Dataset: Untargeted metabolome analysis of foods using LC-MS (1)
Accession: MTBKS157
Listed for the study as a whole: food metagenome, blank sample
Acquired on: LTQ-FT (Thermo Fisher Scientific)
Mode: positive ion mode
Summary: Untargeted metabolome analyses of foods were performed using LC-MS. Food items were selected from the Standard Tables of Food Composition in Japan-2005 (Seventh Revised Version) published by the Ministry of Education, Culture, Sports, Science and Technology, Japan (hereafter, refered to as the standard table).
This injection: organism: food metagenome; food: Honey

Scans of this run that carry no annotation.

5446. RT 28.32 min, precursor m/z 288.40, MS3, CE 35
- Intense (>30%): 271.063 228.976

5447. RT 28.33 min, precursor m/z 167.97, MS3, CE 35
- Faint (<5%): 140.123 122.212
- Moderate (5-30%): 127.051 137.829 107.883
- Intense (>30%): 109.908 125.992 149.892

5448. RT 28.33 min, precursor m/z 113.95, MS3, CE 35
- Intense (>30%): 95.972

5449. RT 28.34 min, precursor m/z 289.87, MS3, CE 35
- Moderate (5-30%): 254.535 144.943 147.779
- Intense (>30%): 272.012 121.986

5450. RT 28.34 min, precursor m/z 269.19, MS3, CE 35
- Moderate (5-30%): 253.260
- Intense (>30%): 213.170 212.068

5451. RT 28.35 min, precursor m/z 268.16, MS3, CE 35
- Moderate (5-30%): 252.210
- Intense (>30%): 212.130

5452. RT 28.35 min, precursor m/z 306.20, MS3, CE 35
- Faint (<5%): 180.054
- Moderate (5-30%): 258.159 188.105 228.337 216.389 276.151 174.034 239.955 242.003
- Intense (>30%): 288.277 246.156 270.096

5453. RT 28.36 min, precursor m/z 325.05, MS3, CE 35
- Faint (<5%): 223.372 287.933
- Moderate (5-30%): 259.144 306.947 252.871 247.082 217.076 279.118 222.437 258.354
- Intense (>30%): 289.021 270.976

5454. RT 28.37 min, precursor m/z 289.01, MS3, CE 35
- Intense (>30%): 162.879 270.823

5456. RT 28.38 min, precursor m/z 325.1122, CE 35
- Moderate (5-30%): 268.208 271.019 288.272 258.790 162.919 269.249 307.214 253.044 144.883
- Intense (>30%): 288.920

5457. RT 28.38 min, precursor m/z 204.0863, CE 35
- Moderate (5-30%): 125.903 137.990 156.051 95.876 143.956 150.001
- Intense (>30%): 167.996 113.903 186.071

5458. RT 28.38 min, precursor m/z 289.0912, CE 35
- Faint (<5%): 224.976 252.218 108.949
- Moderate (5-30%): 253.054 279.923 201.112 144.895 211.086 243.085 169.050 223.042 240.960 199.056 200.109
- Intense (>30%): 271.116 126.952

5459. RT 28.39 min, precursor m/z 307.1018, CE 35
- Faint (<5%): 199.010 210.967
- Moderate (5-30%): 144.947 289.873 261.161 229.129 240.906 242.986 279.158 272.035 253.034 127.033 162.951 298.225
- Intense (>30%): 288.957 271.040

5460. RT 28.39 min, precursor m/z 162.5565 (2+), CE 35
- Faint (<5%): 106.962
- Moderate (5-30%): 126.985 114.936 134.876
- Intense (>30%): 144.895 116.946

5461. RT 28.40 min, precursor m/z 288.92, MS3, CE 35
- Moderate (5-30%): 241.004 126.928 129.120 151.028 210.950 163.070 147.152
- Intense (>30%): 271.163 253.076

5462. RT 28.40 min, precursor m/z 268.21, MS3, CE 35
- Moderate (5-30%): 252.264
- Intense (>30%): 212.097

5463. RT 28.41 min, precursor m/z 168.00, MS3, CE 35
- Faint (<5%): 124.066 99.020
- Moderate (5-30%): 137.926 126.913 96.943 122.093
- Intense (>30%): 109.963 150.007 125.974

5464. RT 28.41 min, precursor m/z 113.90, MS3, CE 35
- Intense (>30%): 95.972

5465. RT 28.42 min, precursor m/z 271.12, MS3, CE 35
- Moderate (5-30%): 229.163 181.159 164.782 211.017 240.540 200.882 173.033 206.894 226.964 163.008 169.224 96.893 147.292 150.897 214.924
- Intense (>30%): 253.048 235.101 225.043

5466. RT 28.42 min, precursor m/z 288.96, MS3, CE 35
- Moderate (5-30%): 261.148 243.158 241.149 229.203 252.965 223.001 184.953 214.945 258.186 283.152 259.303 180.996 171.337
- Intense (>30%): 271.113

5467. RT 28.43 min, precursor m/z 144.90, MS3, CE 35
- Moderate (5-30%): 84.847 98.814 108.816 100.989 116.856
- Intense (>30%): 126.931

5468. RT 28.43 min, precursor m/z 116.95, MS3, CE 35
- Moderate (5-30%): 70.819
- Intense (>30%): 98.890

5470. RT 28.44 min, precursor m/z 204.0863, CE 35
- Faint (<5%): 144.935 126.968
- Moderate (5-30%): 137.951 125.949 155.969 95.962 143.958 150.018
- Intense (>30%): 167.940 113.936 186.064

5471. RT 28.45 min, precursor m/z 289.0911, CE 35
- Moderate (5-30%): 145.041 280.198 261.079 201.040 229.184 243.165 199.125 235.088 260.178 240.994 223.245 152.938 244.992 171.065 169.045
- Intense (>30%): 271.176 127.021 253.028

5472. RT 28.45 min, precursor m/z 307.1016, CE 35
- Faint (<5%): 181.092 199.035 278.987 210.849
- Moderate (5-30%): 270.994 144.989 289.934 271.962 261.195 240.988 242.914 228.819 126.966 253.135
- Intense (>30%): 288.957

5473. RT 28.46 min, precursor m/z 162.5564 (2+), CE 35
- Faint (<5%): 105.021
- Moderate (5-30%): 134.786 126.776 114.947 106.958 84.886
- Intense (>30%): 144.999 116.943

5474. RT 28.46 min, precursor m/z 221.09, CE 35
- Faint (<5%): 203.021 204.006
- Intense (>30%): 174.983

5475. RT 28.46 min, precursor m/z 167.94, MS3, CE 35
- Faint (<5%): 121.650
- Moderate (5-30%): 137.913 126.970 140.013 98.144
- Intense (>30%): 109.930 125.965 149.870

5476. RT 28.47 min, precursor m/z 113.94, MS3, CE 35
- Intense (>30%): 95.978

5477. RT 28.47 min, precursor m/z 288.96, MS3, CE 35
- Moderate (5-30%): 227.137 173.085 240.106 175.288 193.204 156.915 180.092 138.615 253.276
- Intense (>30%): 270.801 145.047 261.114 203.334 224.852 245.301

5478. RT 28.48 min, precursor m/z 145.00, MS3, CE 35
- Faint (<5%): 75.133 117.141
- Moderate (5-30%): 84.838 70.966 97.056 81.029
- Intense (>30%): 126.969 98.927

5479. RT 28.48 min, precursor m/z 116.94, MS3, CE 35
- Intense (>30%): 98.808 68.872 70.887

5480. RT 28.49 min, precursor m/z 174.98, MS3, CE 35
- Moderate (5-30%): 157.042
- Intense (>30%): 158.028 129.963

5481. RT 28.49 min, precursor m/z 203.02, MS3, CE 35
- Moderate (5-30%): 147.377 126.948 158.995 144.996
- Intense (>30%): 157.039 186.075 174.891 185.045

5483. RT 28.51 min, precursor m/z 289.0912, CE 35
- Faint (<5%): 193.056 185.079 181.073
- Moderate (5-30%): 280.177 223.003 211.014 228.978 208.009 241.020 162.985 198.989 243.249 169.138 260.905 235.050
- Intense (>30%): 270.982 126.970 253.064

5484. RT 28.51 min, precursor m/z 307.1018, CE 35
- Faint (<5%): 181.085 240.962 247.146
- Moderate (5-30%): 145.030 290.013 261.098 278.989 243.030 272.056 253.010 126.954
- Intense (>30%): 288.986 271.070

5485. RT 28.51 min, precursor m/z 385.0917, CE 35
- Faint (<5%): 265.046 330.879 307.017
- Moderate (5-30%): 277.078 259.006 375.836 337.038
- Intense (>30%): 367.031 295.003 325.013 348.967

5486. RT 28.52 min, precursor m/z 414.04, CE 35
- Faint (<5%): 332.117 322.026
- Moderate (5-30%): 396.067 294.029 323.373
- Intense (>30%): 324.141

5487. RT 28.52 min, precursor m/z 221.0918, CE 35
- Faint (<5%): 202.954
- Moderate (5-30%): 203.983
- Intense (>30%): 175.015

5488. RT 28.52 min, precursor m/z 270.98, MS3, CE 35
- Moderate (5-30%): 181.057 152.967 211.115 235.065 139.106 174.992 256.343 254.038 155.017 194.920 120.810 169.252
- Intense (>30%): 252.935 243.009 225.204 226.914 193.097 201.789

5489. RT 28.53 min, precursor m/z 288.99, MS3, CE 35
- Moderate (5-30%): 222.717 150.955 210.991 184.830 165.109 162.867
- Intense (>30%): 261.145 270.873 253.105

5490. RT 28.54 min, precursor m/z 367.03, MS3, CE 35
- Faint (<5%): 336.662 306.973
- Moderate (5-30%): 301.195 330.964 348.522 337.292 319.039 277.075
- Intense (>30%): 349.129

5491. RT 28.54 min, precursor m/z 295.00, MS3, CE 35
- Faint (<5%): 204.504
- Moderate (5-30%): 234.717 258.713 264.860
- Intense (>30%): 277.127

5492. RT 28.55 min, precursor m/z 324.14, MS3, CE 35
- Faint (<5%): 185.813 294.117 226.813
- Moderate (5-30%): 270.066 239.936 251.921 227.938
- Intense (>30%): 288.010 233.942 306.101

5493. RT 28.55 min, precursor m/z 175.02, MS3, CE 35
- Moderate (5-30%): 156.985
- Intense (>30%): 157.974 129.969

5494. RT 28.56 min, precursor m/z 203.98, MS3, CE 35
- Moderate (5-30%): 129.996 131.977
- Intense (>30%): 176.092 186.058

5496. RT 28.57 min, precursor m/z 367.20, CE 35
- Moderate (5-30%): 246.985 277.205 204.102 187.829 211.061 350.249 306.867 156.907 319.028
- Intense (>30%): 205.050 349.130 187.017 298.169

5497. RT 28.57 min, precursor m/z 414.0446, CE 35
- Faint (<5%): 381.312
- Moderate (5-30%): 301.296 396.379 293.988 395.310 370.757 281.282 343.185 379.070
- Intense (>30%): 323.955

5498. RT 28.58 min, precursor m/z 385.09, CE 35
- Faint (<5%): 350.025 325.887
- Moderate (5-30%): 258.967 376.217 264.877 252.286 307.027
- Intense (>30%): 367.179 294.964 325.000 348.960 276.976

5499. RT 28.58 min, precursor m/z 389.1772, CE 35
- Faint (<5%): 372.652
- Moderate (5-30%): 347.366 362.441 269.240 330.388 300.293 372.005 380.829 353.074
- Intense (>30%): 299.236 371.212 227.070 380.147 329.217

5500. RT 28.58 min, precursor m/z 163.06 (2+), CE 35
- Moderate (5-30%): 134.910 114.891 126.964 98.935 96.875 106.900
- Intense (>30%): 144.951 116.960

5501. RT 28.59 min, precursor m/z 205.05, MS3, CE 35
- Intense (>30%): 187.989 186.975

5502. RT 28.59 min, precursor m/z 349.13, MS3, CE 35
- Moderate (5-30%): 304.199 321.136 210.856 216.897 313.185 301.248 303.058 198.021 125.000 293.086 254.288
- Intense (>30%): 332.160 331.205 227.212 289.164

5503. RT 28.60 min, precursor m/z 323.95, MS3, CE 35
- Faint (<5%): 239.970
- Moderate (5-30%): 269.984 185.916 198.108 252.088
- Intense (>30%): 287.992 233.970 306.048

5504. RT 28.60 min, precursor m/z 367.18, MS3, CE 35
- Moderate (5-30%): 319.069 337.014 331.236 313.225
- Intense (>30%): 348.992

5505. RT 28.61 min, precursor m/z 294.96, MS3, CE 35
- Moderate (5-30%): 265.257
- Intense (>30%): 276.939

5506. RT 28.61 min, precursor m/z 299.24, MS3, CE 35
- Moderate (5-30%): 227.196 289.591 208.220 218.168 269.152 141.173
- Intense (>30%): 209.046 280.026

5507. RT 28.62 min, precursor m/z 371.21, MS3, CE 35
- Moderate (5-30%): 343.362 265.312 238.824 269.097 347.174
- Intense (>30%): 362.469 323.148 332.838 295.392

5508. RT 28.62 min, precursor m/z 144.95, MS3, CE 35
- Moderate (5-30%): 98.877 108.964 116.496 71.076 78.998 102.826 56.971
- Intense (>30%): 126.990

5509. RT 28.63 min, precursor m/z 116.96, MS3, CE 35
- Faint (<5%): 80.843 56.978
- Moderate (5-30%): 70.865
- Intense (>30%): 98.922 68.853

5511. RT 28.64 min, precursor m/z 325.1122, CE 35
- Faint (<5%): 144.911
- Moderate (5-30%): 308.076 269.200 272.082 291.140 259.819 254.146 163.913 162.804
- Intense (>30%): 289.849

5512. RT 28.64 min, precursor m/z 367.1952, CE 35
- Faint (<5%): 319.167 301.212
- Moderate (5-30%): 331.224 306.821 350.286 298.168
- Intense (>30%): 205.003 349.092 187.025

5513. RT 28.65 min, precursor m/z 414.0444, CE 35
- Faint (<5%): 378.225 350.024 281.325
- Moderate (5-30%): 294.109 404.718 252.002
- Intense (>30%): 324.189 396.102

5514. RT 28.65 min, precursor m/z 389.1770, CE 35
- Moderate (5-30%): 362.328 353.156 380.882 289.148 269.278 376.705 356.866 230.229 308.188 255.036 372.424 203.133
- Intense (>30%): 299.295 380.196 371.170 227.208 329.249 347.352

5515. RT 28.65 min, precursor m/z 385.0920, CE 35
- Faint (<5%): 252.108
- Moderate (5-30%): 366.323 259.056 307.069 264.906 286.276 336.987 375.892
- Intense (>30%): 367.034 325.048 294.858 349.080 277.018

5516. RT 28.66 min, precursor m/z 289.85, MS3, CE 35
- Moderate (5-30%): 181.153 247.242 254.382
- Intense (>30%): 230.286 272.203 211.159 128.011 226.072 260.290

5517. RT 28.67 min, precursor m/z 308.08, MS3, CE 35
- Moderate (5-30%): 253.957 260.114 130.048 264.303 230.163 241.684 212.114 198.093 220.014 278.337 218.040 208.210
- Intense (>30%): 290.276 262.306 280.186 289.638 145.053 242.374

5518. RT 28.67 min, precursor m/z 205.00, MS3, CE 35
- Intense (>30%): 188.050 169.125 186.988

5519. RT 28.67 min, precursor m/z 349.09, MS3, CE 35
- Moderate (5-30%): 282.935 288.913 217.415 330.435 301.284 198.038 304.238 318.992 150.886
- Intense (>30%): 331.270 313.115 332.125 303.097

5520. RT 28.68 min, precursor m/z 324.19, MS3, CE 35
- Faint (<5%): 150.469 280.689
- Moderate (5-30%): 269.965 227.902 240.059 251.816 186.042 264.060 204.019 126.937
- Intense (>30%): 233.942 287.984 306.015

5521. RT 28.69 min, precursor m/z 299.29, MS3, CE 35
- Faint (<5%): 280.824
- Moderate (5-30%): 289.856
- Intense (>30%): 227.015

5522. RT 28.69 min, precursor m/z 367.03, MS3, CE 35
- Faint (<5%): 347.925
- Moderate (5-30%): 300.992 330.563 306.867 319.116 259.139 276.726 331.274 337.101 222.300
- Intense (>30%): 349.106

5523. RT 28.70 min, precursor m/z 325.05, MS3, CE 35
- Moderate (5-30%): 235.133 247.138 277.003
- Intense (>30%): 306.962 265.087

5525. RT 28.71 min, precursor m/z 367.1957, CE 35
- Faint (<5%): 151.003 156.900 270.974
- Moderate (5-30%): 331.013 298.218 277.070 345.237 306.977
- Intense (>30%): 204.923 349.111 187.087
